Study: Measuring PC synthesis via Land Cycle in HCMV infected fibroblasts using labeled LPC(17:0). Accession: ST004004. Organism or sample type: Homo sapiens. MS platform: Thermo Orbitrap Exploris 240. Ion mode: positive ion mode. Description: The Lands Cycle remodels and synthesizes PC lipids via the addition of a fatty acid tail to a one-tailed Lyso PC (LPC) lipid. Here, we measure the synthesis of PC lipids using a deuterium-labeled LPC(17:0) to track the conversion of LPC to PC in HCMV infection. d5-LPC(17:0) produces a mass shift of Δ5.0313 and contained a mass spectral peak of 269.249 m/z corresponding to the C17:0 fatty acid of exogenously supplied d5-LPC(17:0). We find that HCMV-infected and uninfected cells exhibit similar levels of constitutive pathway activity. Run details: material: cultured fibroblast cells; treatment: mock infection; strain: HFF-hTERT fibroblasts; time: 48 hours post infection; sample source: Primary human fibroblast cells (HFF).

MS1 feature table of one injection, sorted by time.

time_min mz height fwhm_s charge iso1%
8.48 602.5871 1.1e6 8 1 49
8.48 620.5978 9.3e5 7 1 46
8.49 801.6845 4.3e6 8 1 51
8.50 551.5510 2.7e6 4 1 37
8.50 652.6716 1.3e6 4 1 44
8.51 827.7001 2.7e6 8 1 52
8.52 662.6083 1.6e6 5 1 46
8.53 758.2220 4.4e6 4 1 72
8.53 782.6061 1.1e6 6 1 50
8.55 842.6634 3.8e6 9 1 54
8.56 612.5563 4.5e6 4 1 42
8.56 696.6503 3.6e6 4 1 47
8.56 617.5116 3.2e6 4 1 42
8.57 577.5190 1.7e6 5 1 43
8.59 646.6135 2.9e6 4 1 47
8.59 628.6027 2.5e6 4 1 49
8.59 668.5957 1.5e6 4 1 49
8.59 747.7342 9.4e5 5 1 58
8.67 812.6979 5.7e6 4 1 46
8.67 834.6793 5.0e6 4 1 56
8.67 638.5719 1.9e6 6 1 41
8.67 722.6661 1.3e6 6 1 53
8.67 913.8179 1.1e6 4 1 53
8.68 643.5274 9.1e5 6 1 43
8.68 794.6865 7.9e5 4 1 55
8.69 815.7001 4.7e7 7 1 51
8.69 837.6821 6.3e6 7 1 47
8.69 868.6791 1.9e6 9 1 59
8.69 905.6694 8.6e5 8 1 61
8.70 616.6027 1.2e6 4 1 48
8.70 634.6134 1.1e6 4 1 50
8.71 593.5980 9.9e5 5 1 41
8.72 860.6958 8.0e5 4 1 47
8.73 841.7160 4.7e6 9 1 55
8.73 813.6842 8.8e5 14 - -
8.87 604.6028 2.9e6 5 1 46
8.87 622.6134 2.9e6 4 1 44
8.87 644.5951 1.6e6 4 1 43
8.87 723.7340 9.9e5 5 1 54
8.90 647.5221 2.4e6 4 1 47
8.90 453.3938 1.2e6 5 1 33
8.91 642.5667 1.1e7 5 1 41
8.91 726.6607 8.1e6 4 1 46
8.91 832.2406 3.2e6 4 1 77
8.91 712.6452 1.6e6 4 1 50
8.91 684.6138 1.1e6 4 1 44
8.91 481.4251 8.4e5 4 1 28
8.92 749.7495 5.5e6 4 1 57
8.92 775.7463 1.3e6 4 1 53
8.92 844.6791 1.2e6 10 1 55
8.92 735.7339 1.2e6 4 1 51
8.93 648.6288 1.6e7 4 1 48
8.93 630.6182 1.4e7 4 1 47
8.93 670.6121 6.8e6 4 1 47
8.96 579.5346 4.1e6 4 1 41
8.96 619.5271 3.0e6 4 1 40
8.96 698.6657 2.4e6 4 1 45
8.96 614.5715 2.0e6 6 1 42
8.99 579.5823 9.5e5 4 1 40
9.02 870.6946 2.3e6 11 1 58
9.03 640.5877 1.3e6 5 1 44
9.03 724.6817 9.3e5 5 1 55
9.05 645.5431 9.6e5 5 1 44
9.08 670.5975 3.0e6 7 1 43
9.08 754.6922 1.8e6 6 1 50
9.09 650.6448 1.7e6 4 1 45
9.24 906.2595 1.7e6 4 1 86
9.34 650.6445 9.8e6 4 1 48
9.34 632.6339 8.1e6 4 1 48
9.34 672.6265 5.0e6 4 1 46
9.34 751.7652 3.5e6 4 1 56
9.38 676.6606 1.5e6 4 1 50
9.38 658.6497 9.8e5 4 1 46
9.39 670.5980 5.9e6 6 1 45
9.39 754.6920 4.0e6 5 1 51
9.39 675.5534 1.5e6 4 1 44
9.39 872.7102 9.4e5 13 1 57
9.42 341.3050 1.1e6 6 1 20
9.43 607.5658 8.2e6 4 1 44
9.43 647.5584 5.9e6 5 1 45
9.43 726.6970 5.5e6 5 1 50
9.43 642.6030 5.1e6 5 1 44
9.43 712.6815 8.5e5 5 1 48
9.47 898.7259 1.1e6 10 1 57
9.56 980.2780 1.2e6 4 1 91
9.62 698.6296 1.8e6 7 - -
9.62 782.7235 1.2e6 6 1 55
9.65 699.6327 8.9e5 7 - -
9.68 647.4589 2.2e6 4 1 45
9.88 703.5849 9.1e5 4 1 41
9.89 698.6295 4.0e6 5 1 48
9.89 782.7234 3.5e6 4 1 54
9.89 1054.2969 1.2e6 4 1 106
9.89 768.7074 8.2e5 4 1 45
9.96 647.4587 5.9e6 4 1 45
10.19 1128.3154 8.2e5 4 1 95
10.35 726.6609 1.6e6 6 1 46
10.36 810.7547 1.0e6 5 1 59
11.23 978.8481 9.4e5 6 1 74
11.24 894.7545 1.3e6 6 1 68
